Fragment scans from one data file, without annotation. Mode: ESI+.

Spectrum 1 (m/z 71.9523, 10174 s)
m/z 42.0329; int 174
m/z 44.0506; int 360
m/z 44.0765; int 11
m/z 55.0542; int 400
m/z 55.0813; int 15
m/z 55.9351; int 238
m/z 56.0481; int 138
m/z 57.0572; int 372
m/z 71.9523; int 999

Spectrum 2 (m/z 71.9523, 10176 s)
m/z 42.0344; int 222
m/z 43.0159; int 44
m/z 44.0501; int 105
m/z 55.0543; int 131
m/z 55.9337; int 58
m/z 55.9580; int 101
m/z 56.5942; int 12
m/z 57.0577; int 14
m/z 71.9521; int 999

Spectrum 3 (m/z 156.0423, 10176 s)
m/z 51.9401; int 521
m/z 52.9476; int 301
m/z 68.9353; int 947
m/z 69.9504; int 978
m/z 96.9372; int 235
m/z 98.9355; int 658
m/z 98.9578; int 120
m/z 127.8990; int 88
m/z 138.0900; int 999
m/z 138.1367; int 80

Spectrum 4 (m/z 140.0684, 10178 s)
m/z 54.9472; int 999
m/z 81.0552; int 133
m/z 83.9324; int 220
m/z 83.9498; int 76
m/z 95.9731; int 112
m/z 96.0789; int 305
m/z 98.9367; int 178
m/z 121.9527; int 50
m/z 133.1080; int 75
m/z 140.0669; int 133

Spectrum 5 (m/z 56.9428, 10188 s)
m/z 55.9347; int 999
m/z 56.9424; int 296
m/z 56.9650; int 113

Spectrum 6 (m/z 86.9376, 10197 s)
m/z 40.9863; int 38
m/z 41.0376; int 33
m/z 53.9393; int 295
m/z 55.9337; int 47
m/z 56.9342; int 41
m/z 56.9421; int 24
m/z 69.9340; int 999
m/z 70.9425; int 935

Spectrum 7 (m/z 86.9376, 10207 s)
m/z 53.9366; int 82
m/z 55.0058; int 286
m/z 56.9420; int 999
m/z 57.9324; int 66
m/z 58.9405; int 76
m/z 69.9335; int 720
m/z 70.9418; int 480

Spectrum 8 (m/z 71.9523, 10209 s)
m/z 40.9066; int 57
m/z 42.0342; int 112
m/z 43.9521; int 107
m/z 44.0498; int 228
m/z 55.0528; int 58
m/z 55.9345; int 643
m/z 55.9560; int 151
m/z 56.0491; int 400
m/z 57.0578; int 633
m/z 71.9521; int 999

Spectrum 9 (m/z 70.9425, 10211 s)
m/z 53.0369; int 52
m/z 53.9387; int 341
m/z 55.9374; int 25
m/z 70.9415; int 999

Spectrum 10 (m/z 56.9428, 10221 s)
m/z 55.9347; int 999
m/z 56.0510; int 13
m/z 56.9422; int 245
m/z 56.9651; int 131

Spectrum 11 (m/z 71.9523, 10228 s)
m/z 42.0342; int 261
m/z 44.0498; int 347
m/z 55.0537; int 87
m/z 55.9347; int 415
m/z 56.0485; int 102
m/z 57.0582; int 852
m/z 57.3338; int 37
m/z 71.9530; int 999

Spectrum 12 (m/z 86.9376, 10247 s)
m/z 40.9864; int 92
m/z 41.0389; int 628
m/z 42.0328; int 38
m/z 42.9652; int 220
m/z 43.0180; int 32
m/z 55.0044; int 109
m/z 55.9335; int 44
m/z 56.9427; int 411
m/z 69.9343; int 999
m/z 70.9410; int 495

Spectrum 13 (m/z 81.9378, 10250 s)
m/z 41.0380; int 999
m/z 55.0538; int 682
m/z 55.0789; int 34
m/z 55.9339; int 42

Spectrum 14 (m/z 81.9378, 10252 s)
m/z 40.9870; int 566
m/z 41.0263; int 670
m/z 50.9899; int 356
m/z 53.0396; int 815
m/z 67.0409; int 374
m/z 81.9381; int 999

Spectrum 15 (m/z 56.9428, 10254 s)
m/z 41.0388; int 44
m/z 42.0345; int 18
m/z 56.9427; int 999

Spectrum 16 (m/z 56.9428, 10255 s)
m/z 42.0348; int 45
m/z 56.9424; int 999

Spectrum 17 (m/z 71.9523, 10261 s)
m/z 42.0345; int 480
m/z 43.9532; int 118
m/z 44.0500; int 478
m/z 53.0381; int 155
m/z 55.0537; int 172
m/z 55.9350; int 908
m/z 56.0492; int 250
m/z 57.0572; int 285
m/z 60.9720; int 72
m/z 71.9529; int 999

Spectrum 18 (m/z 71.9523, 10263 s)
m/z 40.3829; int 28
m/z 42.0352; int 172
m/z 44.0478; int 30
m/z 53.0386; int 196
m/z 55.0547; int 268
m/z 55.9348; int 728
m/z 56.0223; int 66
m/z 56.0501; int 266
m/z 57.0576; int 719
m/z 71.9514; int 999

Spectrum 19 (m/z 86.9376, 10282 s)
m/z 45.0513; int 39
m/z 55.9347; int 849
m/z 69.9334; int 999
m/z 70.9417; int 904
m/z 86.9354; int 266

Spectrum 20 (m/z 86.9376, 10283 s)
m/z 42.0349; int 52
m/z 42.9667; int 232
m/z 58.9379; int 28
m/z 69.9343; int 999
m/z 70.9411; int 527
m/z 71.0649; int 60

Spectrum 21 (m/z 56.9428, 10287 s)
m/z 55.9349; int 999
m/z 56.9421; int 258
m/z 56.9645; int 104
m/z 57.0447; int 12

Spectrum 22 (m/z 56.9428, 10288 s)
m/z 40.0270; int 52
m/z 56.9422; int 999

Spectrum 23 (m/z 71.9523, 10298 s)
m/z 42.0330; int 262
m/z 43.0413; int 74
m/z 44.0489; int 145
m/z 53.9380; int 128
m/z 55.9348; int 999
m/z 55.9566; int 263
m/z 56.0504; int 256
m/z 56.2385; int 32
m/z 57.0583; int 679
m/z 71.9520; int 636

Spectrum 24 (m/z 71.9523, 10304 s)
m/z 42.0345; int 669
m/z 43.4535; int 182
m/z 44.0493; int 103
m/z 55.0554; int 153
m/z 55.9339; int 91
m/z 56.0129; int 196
m/z 56.0481; int 100
m/z 57.0578; int 300
m/z 70.0664; int 46
m/z 71.9523; int 999

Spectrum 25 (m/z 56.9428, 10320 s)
m/z 42.0343; int 126
m/z 56.9427; int 999

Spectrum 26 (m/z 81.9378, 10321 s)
m/z 55.9341; int 999
m/z 67.4532; int 118

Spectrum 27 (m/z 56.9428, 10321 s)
m/z 41.0261; int 57
m/z 56.9426; int 999

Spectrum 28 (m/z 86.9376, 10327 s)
m/z 42.9662; int 229
m/z 44.0589; int 212
m/z 53.9390; int 320
m/z 55.9362; int 45
m/z 56.0484; int 133
m/z 56.9418; int 144
m/z 58.9380; int 67
m/z 69.9345; int 999
m/z 70.0444; int 117
m/z 70.9410; int 448

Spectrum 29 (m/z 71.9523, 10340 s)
m/z 42.0334; int 160
m/z 55.0556; int 35
m/z 55.9344; int 999
m/z 55.9784; int 65
m/z 56.0501; int 255
m/z 56.5807; int 63
m/z 57.0577; int 671
m/z 57.1734; int 26
m/z 70.0658; int 26
m/z 71.9527; int 803

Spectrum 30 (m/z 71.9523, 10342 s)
m/z 42.0350; int 90
m/z 44.0506; int 316
m/z 53.9388; int 45
m/z 55.0556; int 228
m/z 55.9338; int 46
m/z 56.0506; int 286
m/z 57.0582; int 711
m/z 71.9522; int 999

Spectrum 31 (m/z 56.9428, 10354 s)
m/z 55.9344; int 999
m/z 56.0483; int 9
m/z 56.9421; int 418
m/z 56.9648; int 151

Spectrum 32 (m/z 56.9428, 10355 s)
m/z 42.0331; int 68
m/z 56.9418; int 999

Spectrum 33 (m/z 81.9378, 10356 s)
m/z 40.9880; int 437
m/z 49.9865; int 99
m/z 54.0344; int 999
m/z 54.0564; int 63
m/z 67.0400; int 247

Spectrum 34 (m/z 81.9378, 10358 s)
m/z 55.0407; int 856
m/z 71.0446; int 999
m/z 79.9388; int 567

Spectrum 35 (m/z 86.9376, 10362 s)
m/z 42.9668; int 265
m/z 53.9366; int 82
m/z 69.9334; int 756
m/z 69.9887; int 27
m/z 70.9418; int 999

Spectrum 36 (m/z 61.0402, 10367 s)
m/z 43.0187; int 23
m/z 43.0296; int 111
m/z 44.0136; int 999
m/z 49.9867; int 56
m/z 61.0394; int 151

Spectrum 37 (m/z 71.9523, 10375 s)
m/z 40.0918; int 24
m/z 42.0350; int 218
m/z 43.9514; int 204
m/z 44.0501; int 240
m/z 54.8570; int 31
m/z 55.0550; int 171
m/z 55.9340; int 357
m/z 55.9561; int 124
m/z 57.0581; int 358
m/z 71.9512; int 999

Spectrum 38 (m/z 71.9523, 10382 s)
m/z 42.0350; int 808
m/z 44.0503; int 410
m/z 55.0541; int 293
m/z 55.9346; int 493
m/z 55.9560; int 194
m/z 56.9321; int 40
m/z 57.0581; int 874
m/z 57.9538; int 57
m/z 61.0721; int 91
m/z 71.9521; int 999

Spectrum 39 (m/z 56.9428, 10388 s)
m/z 42.0343; int 29
m/z 56.9416; int 999

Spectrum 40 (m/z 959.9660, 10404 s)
m/z 959.9622; int 999

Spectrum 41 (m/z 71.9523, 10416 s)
m/z 40.0561; int 11
m/z 42.0343; int 91
m/z 44.0473; int 12
m/z 55.0534; int 79
m/z 55.9346; int 327
m/z 56.0496; int 254
m/z 57.0572; int 168
m/z 57.0865; int 8
m/z 71.9517; int 999

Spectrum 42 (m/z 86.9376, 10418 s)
m/z 44.0495; int 113
m/z 53.9389; int 135
m/z 57.0571; int 199
m/z 58.9539; int 259
m/z 69.9342; int 999
m/z 69.9639; int 20
m/z 70.9422; int 386

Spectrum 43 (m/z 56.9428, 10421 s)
m/z 42.0347; int 127
m/z 56.9425; int 999

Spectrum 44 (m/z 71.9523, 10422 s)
m/z 42.0325; int 158
m/z 44.0497; int 543
m/z 55.0532; int 153
m/z 55.9348; int 995
m/z 55.9569; int 65
m/z 56.0503; int 205
m/z 57.0558; int 77
m/z 71.9525; int 999

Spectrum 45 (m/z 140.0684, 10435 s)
m/z 51.9403; int 88
m/z 54.9472; int 999
m/z 65.9838; int 178
m/z 67.9358; int 92
m/z 81.0546; int 307
m/z 83.9299; int 609
m/z 95.9745; int 101
m/z 96.0793; int 310
m/z 98.9359; int 100
m/z 121.9548; int 93

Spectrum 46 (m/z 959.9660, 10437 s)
m/z 61.0388; int 169
m/z 162.4826; int 30
m/z 959.9695; int 999

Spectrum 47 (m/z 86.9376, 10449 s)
m/z 42.0012; int 236
m/z 43.0169; int 69
m/z 45.0342; int 425
m/z 53.9389; int 36
m/z 55.9338; int 53
m/z 57.9326; int 217
m/z 68.9810; int 166
m/z 69.9329; int 527
m/z 70.9419; int 999
m/z 86.9365; int 382

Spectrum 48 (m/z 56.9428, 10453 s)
m/z 55.9349; int 999
m/z 56.9429; int 291
m/z 56.9654; int 102
m/z 57.0011; int 9
m/z 57.0459; int 16

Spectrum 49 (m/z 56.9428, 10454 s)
m/z 55.9350; int 999
m/z 56.9427; int 267
m/z 56.9650; int 225

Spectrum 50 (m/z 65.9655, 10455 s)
m/z 43.9511; int 136
m/z 65.9652; int 999

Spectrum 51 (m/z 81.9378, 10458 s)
m/z 53.0361; int 267
m/z 67.0405; int 999
m/z 81.9389; int 983

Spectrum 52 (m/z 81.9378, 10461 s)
m/z 54.0436; int 40
m/z 63.9433; int 439
m/z 67.9522; int 999

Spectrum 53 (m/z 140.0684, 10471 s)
m/z 53.0001; int 212
m/z 54.9474; int 999
m/z 83.9285; int 280
m/z 83.9374; int 174
m/z 84.9292; int 93
m/z 95.9736; int 182
m/z 96.0778; int 309
m/z 97.9373; int 86
m/z 98.9625; int 146
m/z 121.9503; int 140

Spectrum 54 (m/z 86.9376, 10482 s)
m/z 42.9663; int 636
m/z 42.9874; int 37
m/z 53.9391; int 462
m/z 55.9356; int 317
m/z 56.9425; int 173
m/z 62.9621; int 202
m/z 69.9334; int 999
m/z 70.0481; int 337
m/z 70.9419; int 336

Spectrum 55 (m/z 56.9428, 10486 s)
m/z 55.9348; int 999
m/z 56.0505; int 44
m/z 56.0838; int 8
m/z 56.9423; int 197
m/z 56.9647; int 108

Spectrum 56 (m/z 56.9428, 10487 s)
m/z 55.9348; int 999
m/z 56.0793; int 7
m/z 56.9426; int 255
m/z 56.9650; int 178

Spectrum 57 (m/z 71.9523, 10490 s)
m/z 42.0344; int 817
m/z 42.0578; int 19
m/z 43.0415; int 170
m/z 44.0508; int 838
m/z 55.9343; int 177
m/z 55.9561; int 211
m/z 56.0490; int 218
m/z 57.0578; int 873
m/z 57.1760; int 34
m/z 71.9527; int 999

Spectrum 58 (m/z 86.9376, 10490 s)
m/z 42.9657; int 190
m/z 43.0535; int 97
m/z 44.0126; int 231
m/z 53.9401; int 612
m/z 56.9423; int 182
m/z 57.0590; int 370
m/z 57.0893; int 37
m/z 58.9410; int 218
m/z 69.9337; int 999
m/z 70.9417; int 847

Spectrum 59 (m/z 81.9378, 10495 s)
m/z 40.9870; int 690
m/z 41.0113; int 21
m/z 56.9652; int 999

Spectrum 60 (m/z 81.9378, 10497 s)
m/z 54.0345; int 149
m/z 55.9327; int 999
m/z 79.9388; int 430

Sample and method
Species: Homo sapiens
Mass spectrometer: 6545 Q-TOF LC/MS
Sample: dose: 10 uL injection
Title: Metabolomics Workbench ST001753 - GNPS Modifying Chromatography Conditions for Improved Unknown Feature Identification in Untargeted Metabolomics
